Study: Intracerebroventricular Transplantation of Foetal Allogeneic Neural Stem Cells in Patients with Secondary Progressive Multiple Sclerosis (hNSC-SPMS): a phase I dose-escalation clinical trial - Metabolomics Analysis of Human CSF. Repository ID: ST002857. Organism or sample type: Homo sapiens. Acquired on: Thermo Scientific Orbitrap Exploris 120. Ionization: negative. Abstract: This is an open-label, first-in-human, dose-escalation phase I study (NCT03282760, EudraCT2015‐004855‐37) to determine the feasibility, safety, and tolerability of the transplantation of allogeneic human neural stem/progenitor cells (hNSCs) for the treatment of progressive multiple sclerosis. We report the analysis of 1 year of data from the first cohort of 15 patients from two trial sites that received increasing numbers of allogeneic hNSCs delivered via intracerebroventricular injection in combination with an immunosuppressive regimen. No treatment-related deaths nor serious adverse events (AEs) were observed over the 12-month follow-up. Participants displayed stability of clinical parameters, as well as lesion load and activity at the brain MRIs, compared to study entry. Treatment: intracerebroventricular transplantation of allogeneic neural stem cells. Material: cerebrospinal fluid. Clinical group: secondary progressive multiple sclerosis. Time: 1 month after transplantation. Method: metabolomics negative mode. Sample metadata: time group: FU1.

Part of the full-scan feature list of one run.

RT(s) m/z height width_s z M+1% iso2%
43 682.974 4.2e5 6 - - -
43 587.476 3.9e5 2 - - -
43 764.976 2.7e5 5 - - -
43 549.014 2.6e5 4 - - -
43 386.943 2.2e5 4 - - -
43 689.476 2.0e5 6 - - -
43 674.452 1.9e5 1 - - -
43 346.974 1.9e5 8 - - -
43 742.458 1.6e5 3 - - -
43 75.009 1.2e6 5 - - -
43 493.994 7.2e5 7 - - -
43 558.961 4.9e5 6 - - -
43 594.990 4.7e5 6 - - -
43 755.953 2.8e5 4 - - -
43 370.992 2.7e5 5 - - -
43 221.002 2.6e5 5 - - -
43 316.984 2.4e5 6 - - -
43 464.959 2.1e5 5 - - -
43 740.979 2.1e5 6 - - -
43 633.450 1.9e5 6 - - -
43 428.977 1.8e5 8 - - -
43 894.901 1.6e5 6 - - -
44 232.966 9.5e5 9 - - -
44 627.976 9.1e5 6 - - -
44 518.967 7.8e5 8 - - -
44 354.961 5.6e5 6 - - -
44 908.918 5.1e5 6 - - -
44 767.934 3.1e5 6 - - -
44 624.932 2.8e5 6 - - -
44 734.947 2.8e5 6 - - -
44 690.903 2.5e5 6 - - -
44 658.976 2.3e5 6 - - -
44 288.989 2.3e5 4 - - -
44 496.009 1.9e5 2 - - -
44 190.955 1.7e5 4 - - -
44 630.981 1.7e5 2 - - -
44 812.899 1.7e5 5 - - -
44 845.967 1.7e5 6 - - -
44 816.445 1.6e5 3 - - -
44 248.997 1.3e6 6 - - -
44 84.991 1.3e6 6 - - -
44 884.956 6.3e5 6 - - -
44 681.963 5.4e5 6 - - -
44 278.986 3.7e5 7 - - -
44 644.929 3.6e5 6 - - -
44 712.963 3.1e5 6 - - -
44 567.986 2.6e5 2 - - -
44 347.020 2.5e5 7 - - -
44 782.957 2.4e5 6 - - -
44 770.948 2.4e5 6 - - -
44 572.976 2.4e5 5 - - -
44 225.024 2.3e5 8 - - -
44 592.449 1.8e5 6 2 108 -
44 244.963 1.6e5 2 - - -
44 143.021 9.5e5 7 - - -
44 575.997 6.8e5 8 - - -
44 599.961 6.2e5 6 - - -
44 584.939 4.7e5 8 - - -
44 794.938 3.9e5 2 - - -
44 966.959 3.1e5 6 - - -
44 847.920 2.7e5 5 - - -
44 529.940 2.6e5 6 - - -
44 900.930 2.1e5 6 - - -
44 596.937 2.1e5 2 - - -
44 729.947 1.9e5 2 - - -
44 859.900 1.7e5 5 - - -
44 608.901 1.7e5 2 - - -
44 360.990 7.7e5 8 - - -
44 666.943 5.1e5 7 - - -
44 599.456 4.4e5 6 - - -
44 806.919 3.9e5 6 - - -
44 738.914 3.2e5 6 - - -
44 548.929 3.2e5 6 - - -
44 623.923 3.2e5 6 - - -
44 736.924 2.7e5 6 - - -
44 772.906 2.5e5 7 - - -
44 490.972 2.4e5 6 - - -
44 675.898 2.3e5 5 - - -
44 554.490 2.1e5 3 - - -
44 619.955 2.0e5 5 - - -
44 768.873 2.0e5 6 - - -
44 769.881 1.9e5 3 - - -
44 542.929 1.3e5 4 - - -
45 556.944 8.7e5 7 - - -
45 590.968 8.4e5 7 - - -
45 652.944 5.0e5 6 - - -
45 573.956 4.0e5 6 1 41 -
45 603.928 3.4e5 2 - - -
45 546.475 3.4e5 7 - - -
45 880.906 3.2e5 5 - - -
45 654.921 2.9e5 7 - - -
45 818.927 2.5e5 5 - - -
45 272.958 2.3e5 5 - - -
45 326.966 1.9e5 2 - - -
45 775.949 1.9e5 4 - - -
45 802.926 1.4e5 2 - - -
45 338.930 1.3e5 2 - - -
45 182.989 9.4e5 10 - - -
45 614.958 4.5e5 4 - - -
45 688.945 4.3e5 5 - - -
45 827.923 3.6e5 6 - - -
45 765.917 3.3e5 5 - - -
45 736.896 2.4e5 5 - - -
45 582.922 2.3e5 2 - - -
45 732.903 2.3e5 2 - - -
45 509.944 2.1e5 6 - - -
45 127.038 2.0e5 5 - - -
45 412.992 2.0e5 6 - - -
45 924.891 1.6e5 5 - - -
45 553.037 1.6e5 5 - - -
45 604.867 1.4e5 3 - - -
45 91.022 1.2e6 6 - - -
45 744.912 6.0e5 6 - - -
45 164.978 5.1e5 6 - - -
45 753.936 5.1e5 6 - - -
45 329.988 4.6e5 8 - - -
45 667.940 4.6e5 5 - - -
45 635.963 3.8e5 6 - - -
45 726.932 3.6e5 4 - - -
45 585.936 3.5e5 6 - - -
45 648.474 3.2e5 6 - - -
45 722.461 2.8e5 6 2 69 -
45 578.451 2.7e5 5 - - -
45 885.961 2.4e5 5 - - -
45 791.895 2.3e5 6 - - -
45 860.938 2.1e5 6 - - -
45 597.917 2.0e5 5 - - -
45 592.028 1.9e5 7 - - -
45 607.949 1.8e5 5 - - -
45 822.982 1.6e5 4 - - -
45 557.953 1.3e6 5 - - -
45 659.952 1.1e6 6 1 19 -
45 577.949 9.4e5 6 - - -
45 630.932 7.2e5 5 - - -
45 671.933 6.7e5 6 - - -
45 466.954 5.1e5 7 - - -
45 757.901 5.1e5 4 - - -
45 538.965 4.7e5 6 - - -
45 693.946 3.9e5 6 - - -
45 607.472 3.6e5 6 - - -
45 664.925 3.5e5 6 - - -
45 517.958 3.4e5 6 - - -
45 803.960 3.4e5 6 - - -
45 708.941 3.1e5 5 - - -
45 700.926 3.1e5 6 - - -
45 854.909 2.8e5 6 - - -
45 778.935 2.7e5 7 - - -
45 851.884 2.6e5 5 - - -
45 631.433 2.5e5 6 - - -
45 773.905 2.3e5 5 - - -
45 576.952 2.1e5 8 - - -
45 628.981 2.0e5 4 - - -
45 553.947 1.9e5 2 - - -
45 606.999 1.8e5 5 - - -
45 695.895 1.7e5 3 - - -
46 565.969 1.2e6 6 - - -
46 745.920 4.6e5 6 - - -
46 696.932 3.4e5 6 - - -
46 566.471 3.2e5 6 - - -
46 497.963 2.9e5 6 - - -
46 633.955 2.6e5 3 - - -
46 932.879 2.3e5 5 - - -
46 470.987 2.3e5 8 - - -
46 458.910 2.3e5 2 - - -
46 512.987 2.2e5 6 - - -
46 619.930 2.1e5 6 - - -
46 672.912 2.0e5 5 - - -
46 494.949 2.0e5 8 - - -
46 525.469 2.0e5 5 - - -
46 760.885 1.7e5 3 - - -
46 595.492 1.6e5 2 - - -
46 720.950 9.8e5 6 - - -
46 651.937 8.2e5 6 - - -
46 524.967 6.8e5 6 - - -
46 182.013 5.2e5 7 - - -
46 787.928 3.5e5 6 - - -
46 600.464 1.8e5 2 - - -
46 974.889 1.6e5 3 - - -
46 297.047 1.6e5 2 - - -
46 794.965 1.6e5 1 - - -
46 142.996 5.1e5 8 - - -
46 729.946 2.5e5 3 - - -
46 734.441 2.5e5 5 - - -
46 720.922 2.4e5 6 - - -
46 495.946 2.3e5 6 - - -
46 656.910 1.9e5 5 - - -
46 676.906 1.8e5 4 - - -
46 634.897 1.7e5 5 - - -
46 183.014 1.6e5 6 - - -
46 612.445 1.2e5 2 - - -
47 606.971 1.1e6 6 1 17 -
47 442.993 8.3e5 7 - - -
47 536.948 5.5e5 6 2 35 -
47 662.908 4.9e5 6 - - -
47 642.912 3.0e5 6 - - -
47 750.980 2.5e5 6 - - -
47 814.906 2.3e5 2 - - -
47 870.939 2.1e5 2 - - -
47 777.898 2.0e5 6 - - -
47 640.935 2.0e5 4 - - -
47 933.887 1.5e5 5 - - -
47 523.001 1.2e5 2 - - -
47 638.947 1.3e6 7 - - -
47 504.971 6.3e5 6 - - -
47 569.934 5.2e5 6 - - -
47 589.930 4.4e5 5 - - -
47 553.988 3.7e5 6 - - -
47 794.910 2.8e5 4 - - -
47 638.919 2.8e5 6 - - -
47 577.921 2.6e5 6 - - -
47 788.938 2.6e5 7 - - -
47 705.421 1.7e5 4 - - -
47 599.934 1.7e5 4 - - -
47 900.902 1.6e5 4 - - -
47 828.931 1.6e5 2 - - -
47 900.874 1.6e5 4 - - -
47 397.975 1.5e5 2 - - -
47 763.463 1.4e5 2 - - -
47 704.919 1.3e6 6 1 36 -
47 868.925 9.1e5 6 - - -
47 610.936 8.5e5 6 - - -
47 733.940 7.2e5 6 - - -
47 508.964 7.2e5 7 - - -
47 688.973 6.4e5 6 - - -
47 826.915 5.8e5 6 - - -
47 591.947 5.4e5 6 - - -
47 510.025 5.4e5 8 - - -
47 741.955 5.1e5 6 - - -
47 606.942 5.0e5 5 - - -
47 528.932 5.0e5 5 - - -
47 892.886 4.9e5 5 - - -
47 647.944 4.4e5 5 - - -
47 683.914 3.7e5 5 - - -
47 619.453 3.5e5 6 - - -
47 618.923 3.5e5 5 - - -
47 712.906 3.4e5 4 - - -
47 652.439 3.2e5 5 1 52 -
47 679.920 3.2e5 5 - - -
47 626.937 3.2e5 6 1 50 -
47 660.454 3.2e5 6 - - -
47 823.930 2.8e5 3 - - -
47 835.939 2.8e5 6 - - -
47 802.897 2.7e5 6 - - -
47 761.923 2.7e5 4 - - -
47 850.875 2.5e5 5 - - -
47 717.907 2.4e5 4 - - -
47 429.023 2.1e5 7 - - -
47 615.908 1.9e5 3 - - -
47 654.893 1.9e5 3 - - -
47 888.922 1.8e5 5 - - -
47 855.907 1.8e5 2 - - -
47 765.888 1.7e5 2 - - -
47 602.977 1.6e5 3 - - -
47 725.418 1.6e5 3 - - -
47 553.012 1.6e5 2 - - -
47 567.986 1.4e5 2 - - -
47 586.974 1.3e6 6 1 20 -
47 618.951 1.1e6 6 - - -
47 403.000 1.0e6 7 - - -
47 802.953 9.5e5 6 - - -
47 622.916 8.6e5 7 - - -
47 721.959 7.7e5 6 - - -
47 700.954 6.3e5 6 2 44 -
47 712.935 6.3e5 6 - - -
47 663.918 5.7e5 4 - - -
47 632.949 5.7e5 6 - - -
47 774.942 5.6e5 4 - - -
47 673.950 4.9e5 6 - - -
47 620.968 4.8e5 7 2 43 -
47 724.915 4.8e5 4 - - -
47 570.942 4.7e5 4 - - -
47 810.883 4.5e5 5 - - -
47 728.880 4.5e5 6 - - -
47 709.979 4.5e5 6 - - -
47 815.943 3.9e5 6 - - -
47 227.101 3.8e5 5 - - -
47 685.931 3.8e5 6 - - -
47 681.460 3.5e5 6 - - -
47 839.905 3.4e5 4 - - -
47 659.925 3.3e5 6 - - -
47 483.966 3.2e5 6 - - -
47 558.455 3.1e5 6 - - -
47 655.959 3.1e5 6 - - -
47 798.903 3.0e5 2 1 69 -
47 697.994 3.0e5 6 - - -
47 763.966 2.9e5 6 1 55 -
47 565.940 2.8e5 6 - - -
47 755.953 2.8e5 2 - - -
47 672.435 2.7e5 5 - - -
47 681.937 2.6e5 3 - - -
47 856.945 2.6e5 6 - - -
47 753.908 2.5e5 4 - - -
47 601.911 2.3e5 6 - - -
47 746.422 2.3e5 6 2 143 -
47 475.950 2.3e5 6 - - -
47 916.847 1.7e5 3 - - -
47 701.933 1.6e5 4 - - -
47 552.990 1.6e5 1 - - -
47 113.993 1.6e5 4 - - -
47 750.894 1.5e5 2 - - -
47 912.884 1.2e5 4 - - -
48 692.939 9.2e5 6 - - -
48 485.003 8.9e5 7 1 17 -
48 647.972 7.9e5 7 - - -
48 640.458 4.6e5 6 2 96 -
48 669.479 2.9e5 3 - - -
48 779.914 2.6e5 4 - - -
48 860.995 2.4e5 7 - - -
48 696.960 2.4e5 5 - - -
48 897.946 2.0e5 3 - - -
48 818.899 2.0e5 5 - - -
48 818.871 1.9e5 2 - - -
48 861.917 1.8e5 3 - - -
48 398.988 1.7e5 2 - - -
48 521.925 1.7e5 2 - - -
48 587.953 1.6e5 2 - - -
48 966.901 1.5e5 2 - - -
48 560.909 1.3e5 3 - - -
48 591.971 1.3e5 3 - - -
48 545.973 1.2e6 2 - - -
48 844.964 9.7e5 6 - - -
48 567.006 5.9e5 5 - - -
48 950.928 4.8e5 6 - - -
48 748.946 3.8e5 7 - - -
48 628.477 3.3e5 4 - - -
48 884.899 3.3e5 6 - - -
48 909.925 2.9e5 5 - - -
48 693.440 2.7e5 5 - - -
48 697.911 2.5e5 6 - - -
48 553.959 2.5e5 5 - - -
48 702.971 2.3e5 7 - - -
48 758.908 2.3e5 6 - - -
48 808.935 2.1e5 2 - - -
48 580.468 1.6e5 2 - - -
48 517.453 1.6e5 3 - - -
48 921.908 1.6e5 2 - - -
48 546.962 1.5e5 3 - - -
48 248.985 1.4e5 2 - - -
48 942.940 1.2e5 2 - - -
48 320.997 7.5e5 7 - - -
48 594.961 4.4e5 5 - - -
48 630.960 4.4e5 8 - - -
48 524.996 4.2e5 7 - - -
48 533.986 3.7e5 7 - - -
48 741.927 3.4e5 5 - - -
48 775.443 2.8e5 5 - - -
48 713.437 2.3e5 6 - - -
48 716.899 2.1e5 6 - - -
48 806.890 2.1e5 1 - - -
48 826.857 1.7e5 4 - - -
48 717.966 1.6e5 2 - - -
48 650.899 1.4e5 4 - - -
48 766.895 1.4e5 3 - - -
48 548.957 5.4e5 7 - - -
48 672.971 3.7e5 5 - - -
48 524.939 1.9e5 6 - - -
48 908.860 1.9e5 5 - - -
48 255.107 1.6e5 4 - - -
48 678.882 1.3e5 2 - - -
49 156.991 7.6e5 8 - - -
49 426.961 6.7e5 7 - - -
49 614.929 4.0e5 7 - - -
49 532.926 3.7e5 2 - - -
49 581.914 3.2e5 5 1 48 -
49 630.903 2.6e5 4 - - -
49 720.893 2.6e5 6 - - -
49 671.905 2.2e5 5 - - -
49 509.968 1.4e5 2 - - -
49 464.959 1.4e5 2 - - -
49 616.945 1.1e5 1 - - -
49 344.958 5.9e5 8 - - -
49 646.877 4.9e5 2 - - -
49 580.905 3.8e5 7 - - -
49 502.936 2.8e5 7 - - -
49 572.918 2.1e5 7 - - -
49 638.890 2.1e5 3 - - -
49 744.854 1.8e5 1 - - -
49 386.943 1.5e5 2 - - -
49 114.980 1.1e5 4 - - -
49 784.847 1.0e5 1 - - -
49 434.949 1.2e6 8 1 10 -
49 540.913 5.4e5 3 - - -
49 384.951 5.0e5 2 - - -
49 215.033 4.6e5 1 - - -
49 173.009 3.7e5 1 - - -
49 94.981 3.1e5 1 - - -
49 556.887 2.4e5 1 - - -
49 460.926 2.1e5 2 - - -
49 686.870 2.1e5 6 - - -
49 710.831 1.9e5 1 - - -
49 752.842 1.8e5 1 - - -
49 217.030 1.6e5 1 - - -
49 145.098 1.5e5 2 - - -
49 142.999 1.4e5 1 - - -
49 330.943 1.2e5 2 - - -
49 85.029 1.2e5 1 - - -
49 326.966 1.2e5 2 - - -
49 111.009 1.2e5 1 - - -
49 596.879 1.1e5 2 - - -
49 768.816 1.0e5 1 - - -
